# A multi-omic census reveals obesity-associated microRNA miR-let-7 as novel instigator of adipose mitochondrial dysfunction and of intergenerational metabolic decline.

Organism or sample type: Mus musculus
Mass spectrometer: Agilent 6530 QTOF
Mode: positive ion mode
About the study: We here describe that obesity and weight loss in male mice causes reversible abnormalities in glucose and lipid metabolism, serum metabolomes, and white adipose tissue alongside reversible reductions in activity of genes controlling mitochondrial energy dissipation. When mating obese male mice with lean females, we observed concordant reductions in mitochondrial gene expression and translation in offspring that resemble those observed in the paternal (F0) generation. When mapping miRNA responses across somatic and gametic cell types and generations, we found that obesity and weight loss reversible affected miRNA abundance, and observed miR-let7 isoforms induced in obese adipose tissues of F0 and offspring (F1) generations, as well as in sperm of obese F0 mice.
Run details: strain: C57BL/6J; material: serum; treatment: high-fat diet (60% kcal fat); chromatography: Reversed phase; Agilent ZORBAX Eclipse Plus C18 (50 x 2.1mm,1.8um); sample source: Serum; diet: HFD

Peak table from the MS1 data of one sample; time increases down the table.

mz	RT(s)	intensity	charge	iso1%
117.055	215	2.2e3	-	-
99.044	215	1.6e3	-	-
433.170	215	1.2e3	-	-
179.031	215	8.9e2	-	-
342.204	215	7.4e2	-	-
265.079	215	4.0e3	-	-
71.050	215	1.3e3	-	-
393.137	215	1.2e3	-	-
81.034	215	1.0e3	-	-
432.140	215	1.2e3	-	-
263.078	215	1.1e3	-	-
161.541	215	9.1e2	-	-
197.996	215	7.1e2	-	-
237.086	216	2.4e3	-	-
151.035	216	1.0e3	-	-
378.144	216	7.1e2	-	-
130.967	216	7.0e2	-	-
370.158	216	1.5e3	2	29
130.045	216	1.0e3	-	-
212.086	216	7.8e2	-	-
181.985	216	6.9e2	-	-
333.097	217	4.1e3	-	-
355.078	217	1.9e3	-	-
329.142	217	1.3e3	-	-
140.963	217	9.5e2	-	-
207.988	217	7.5e2	-	-
245.100	217	7.2e2	-	-
116.071	217	2.4e3	-	-
201.994	217	1.8e3	-	-
310.130	217	1.4e3	-	-
345.988	217	1.3e3	-	-
190.105	217	9.5e2	-	-
184.987	217	8.2e2	-	-
176.092	217	1.5e3	-	-
276.008	217	1.2e3	-	-
106.086	218	3.3e3	-	-
276.181	218	1.6e3	-	-
151.096	218	9.6e2	-	-
139.963	218	9.1e2	-	-
173.079	219	1.9e3	-	-
156.043	219	1.5e3	-	-
195.994	219	1.4e3	-	-
110.012	219	1.5e3	-	-
207.984	219	9.5e2	-	-
230.101	220	1.7e3	-	-
191.092	220	1.3e3	-	-
262.165	220	1.1e3	-	-
149.985	220	8.9e2	-	-
197.998	220	7.7e2	-	-
774.411	220	7.0e2	-	-
96.962	220	6.9e2	-	-
407.107	220	2.2e3	-	-
324.061	220	7.2e2	-	-
226.128	220	1.2e3	-	-
159.001	220	9.5e2	-	-
318.154	221	4.3e3	-	-
122.964	221	1.8e3	-	-
90.509	221	1.4e3	-	-
333.106	221	1.1e3	-	-
393.140	221	1.5e3	-	-
156.044	221	1.3e3	-	-
100.185	221	1.2e3	-	-
151.092	221	1.0e3	-	-
272.111	222	3.4e3	-	-
195.122	222	1.3e3	-	-
109.076	222	1.1e3	-	-
223.989	222	1.2e3	-	-
182.080	222	1.2e3	-	-
152.024	222	7.7e2	-	-
273.107	222	6.9e2	-	-
225.074	222	3.3e3	-	-
382.073	222	1.2e3	-	-
160.100	222	1.2e3	-	-
182.085	222	1.0e3	-	-
128.143	222	7.2e2	-	-
116.071	223	1.4e3	-	-
392.191	223	1.3e3	-	-
208.134	223	9.9e2	-	-
221.093	223	1.6e3	-	-
224.127	223	1.3e3	-	-
184.984	223	7.6e2	-	-
460.194	223	2.4e3	-	-
230.138	224	1.0e3	-	-
90.009	224	8.7e2	-	-
260.161	224	1.1e3	-	-
183.987	224	7.3e2	-	-
359.193	224	1.5e3	-	-
154.968	224	1.1e3	-	-
123.056	224	7.4e2	-	-
167.013	225	1.7e3	-	-
159.969	225	9.5e2	-	-
142.961	225	7.7e2	-	-
149.989	225	7.3e2	-	-
188.092	225	2.1e3	-	-
216.087	226	2.6e3	-	-
279.077	226	1.9e3	-	-
334.179	226	8.0e2	-	-
294.182	226	7.8e2	-	-
133.087	226	4.3e3	-	-
235.078	226	1.5e3	-	-
177.112	226	1.4e3	-	-
117.041	226	1.3e3	-	-
240.180	226	1.2e3	-	-
151.097	226	1.0e3	-	-
125.025	226	8.4e2	-	-
108.962	226	6.9e2	-	-
89.060	226	3.1e3	-	-
150.049	226	1.3e3	-	-
45.034	226	8.2e2	-	-
315.064	227	1.3e3	-	-
180.988	227	7.6e2	-	-
447.180	227	2.0e3	-	-
203.139	227	1.7e3	-	-
258.071	227	1.0e3	-	-
129.535	227	8.5e2	-	-
163.096	227	3.6e3	-	-
191.091	227	2.9e3	-	-
462.166	227	1.8e3	-	-
124.031	227	1.6e3	-	-
263.019	227	1.5e3	-	-
293.056	227	1.3e3	-	-
484.756	227	1.2e3	-	-
157.084	227	6.9e2	-	-
103.040	228	1.6e3	-	-
849.188	228	1.2e3	-	-
472.177	228	1.0e3	-	-
376.163	228	8.7e2	-	-
178.053	228	3.8e3	-	-
601.302	228	1.8e3	2	77
619.114	228	1.8e3	-	-
451.130	228	4.1e3	-	-
417.060	228	2.7e3	-	-
387.114	228	1.7e3	-	-
269.039	228	1.6e3	-	-
245.063	228	1.3e3	-	-
240.109	228	9.0e2	-	-
116.069	228	9.0e2	-	-
340.196	229	4.3e3	-	-
362.179	229	3.4e3	-	-
547.234	229	3.0e3	2	54
356.230	229	2.7e3	-	-
539.250	229	2.0e3	1	23
542.253	229	8.2e2	-	-
149.986	229	8.0e2	-	-
365.494	229	1.5e3	-	-
378.203	229	1.2e3	-	-
532.766	229	1.0e3	-	-
200.143	229	8.3e2	-	-
355.508	229	7.6e2	-	-
359.838	230	1.3e3	3	87
172.957	230	1.2e3	-	-
437.164	230	1.1e3	-	-
429.148	230	8.5e2	-	-
247.138	230	2.0e3	-	-
173.081	230	1.0e3	-	-
399.101	230	1.8e3	-	-
219.122	230	1.4e3	-	-
272.171	230	1.3e3	-	-
480.218	230	1.2e3	-	-
159.966	230	8.2e2	-	-
142.961	230	7.1e2	-	-
279.134	231	3.9e3	-	-
229.105	231	1.8e3	-	-
924.011	231	1.5e3	-	-
449.255	231	9.1e2	-	-
436.215	231	1.0e3	-	-
261.140	231	7.6e2	-	-
405.198	231	3.0e3	-	-
280.134	231	9.2e2	-	-
264.129	232	1.2e3	-	-
182.081	232	8.6e2	-	-
142.087	232	7.7e2	-	-
224.129	232	7.8e2	-	-
129.057	232	7.1e2	-	-
167.012	232	1.6e3	-	-
98.984	232	1.3e3	-	-
433.250	233	1.9e3	-	-
145.046	233	1.3e3	-	-
433.744	233	1.2e3	-	-
457.253	233	9.6e2	-	-
275.110	233	6.9e2	-	-
61.039	233	1.0e3	-	-
301.128	233	8.0e2	-	-
140.962	233	7.3e2	-	-
139.966	233	7.2e2	-	-
254.137	233	3.1e3	-	-
173.080	233	1.8e3	-	-
42.035	233	1.7e3	-	-
90.009	233	1.2e3	-	-
85.029	233	1.1e3	-	-
194.120	233	9.4e2	-	-
143.995	233	7.0e2	-	-
159.969	234	9.2e2	-	-
88.510	234	8.0e2	-	-
201.073	234	1.9e3	-	-
81.938	234	1.6e3	-	-
135.101	234	6.9e2	-	-
157.084	234	4.3e3	-	-
495.158	234	3.8e3	-	-
199.144	234	2.4e3	-	-
